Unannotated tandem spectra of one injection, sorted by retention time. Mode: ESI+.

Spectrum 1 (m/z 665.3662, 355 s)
ProductMz:
663.3268,443.0986,438.1953,437.1948,424.1990,417.1702,393.2483,382.7822,355.2177,341.2046,338.2698,321.1730,104.1099,98.8635
Rel. Int.:
133,139,464,999,205,154,145,143,143,158,133,137,163,126

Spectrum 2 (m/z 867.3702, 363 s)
ProductMz:
635.1372,503.9542,470.2397,462.8420,455.1705,454.1699,453.1673,438.1986,437.1929,419.9886,342.6933,213.1616,140.0642,126.0518
Rel. Int.:
89,87,89,89,155,350,999,193,300,90,95,96,92,90

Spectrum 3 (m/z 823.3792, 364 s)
ProductMz:
656.2957,644.0048,439.9117,439.1918,438.1962,437.2454,437.1939,431.4186,412.4172,412.2598,410.1677,409.1742,406.3160,305.1441
Rel. Int.:
74,68,76,121,245,126,999,76,77,69,73,128,70,68

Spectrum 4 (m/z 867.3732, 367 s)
ProductMz:
608.0106,484.2179,455.1668,454.1701,453.1678,439.2867,437.1885,436.2174,434.3014,395.9731,371.3303,313.2710,280.2690,54.9904
Rel. Int.:
74,62,244,362,999,64,149,58,75,64,60,67,61,57

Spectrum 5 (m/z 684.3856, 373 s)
ProductMz:
561.3199,438.1986,437.1910,304.2420,273.2040,272.1993,271.1861,270.1850,263.1409,223.0958,184.0710,176.0664,158.9602,104.1038
Rel. Int.:
92,295,361,95,157,604,723,999,91,98,88,95,95,95

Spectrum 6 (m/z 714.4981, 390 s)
ProductMz:
535.1555,439.1945,438.1952,437.1924,302.3150,300.2902,299.1117,283.2810,282.2790,211.2059,184.2086,184.0707,151.1563,81.0314
Rel. Int.:
107,127,172,748,125,228,101,248,999,169,99,178,135,122

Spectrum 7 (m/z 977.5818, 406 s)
ProductMz:
525.3044,524.2971,522.3604,497.3415,496.3338,456.2983,455.2949,454.2926,437.2803,436.2794,339.2924,314.2714,313.2693,184.0731
Rel. Int.:
77,84,479,85,170,81,223,999,138,234,331,77,230,204

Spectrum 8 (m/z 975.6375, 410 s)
ProductMz:
955.6243,782.2229,522.3510,518.3141,497.3387,496.4108,496.3440,478.3329,327.3368,315.1666,308.1028,208.9368,202.0355,184.0704
Rel. Int.:
79,78,107,96,386,84,999,169,115,103,87,86,90,145

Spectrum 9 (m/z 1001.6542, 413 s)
ProductMz:
525.2889,523.3571,522.3574,522.3027,505.3409,502.3029,480.3011,462.3003,339.2909,335.1222,257.2094,202.0328,184.0716,104.1039
Rel. Int.:
113,295,999,64,89,82,167,174,118,65,83,70,356,76

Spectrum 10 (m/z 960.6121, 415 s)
ProductMz:
502.2820,483.3850,482.3164,481.3102,480.3079,464.2971,463.2970,462.2979,419.2499,340.2970,339.2889,308.2897,204.0778,140.0736
Rel. Int.:
36,38,93,200,999,33,72,179,40,68,280,32,34,34

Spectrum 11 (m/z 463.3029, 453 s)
ProductMz:
463.3030,434.2951,423.8676,345.2519,337.1619,294.3145,224.0500,208.0728,199.0950,186.0966,155.0696,140.0689,136.0121,98.0351
Rel. Int.:
999,68,72,75,94,153,75,68,70,83,69,99,73,78

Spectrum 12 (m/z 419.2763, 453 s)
ProductMz:
419.2755,370.2355,364.2662,336.1600,300.1783,270.9499,223.8804,223.0543,193.0403,184.2059,184.0741,172.1556,147.0228,119.0910
Rel. Int.:
999,96,93,110,96,101,101,91,101,96,166,108,110,116

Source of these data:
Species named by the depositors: Pseudomonas aeruginosa group
Mass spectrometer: maXis
Material: sputum culture in artificial CF medium
Health: cystic fibrosis
Setting: pH 6
Project: WinCF pH Experiments
MassIVE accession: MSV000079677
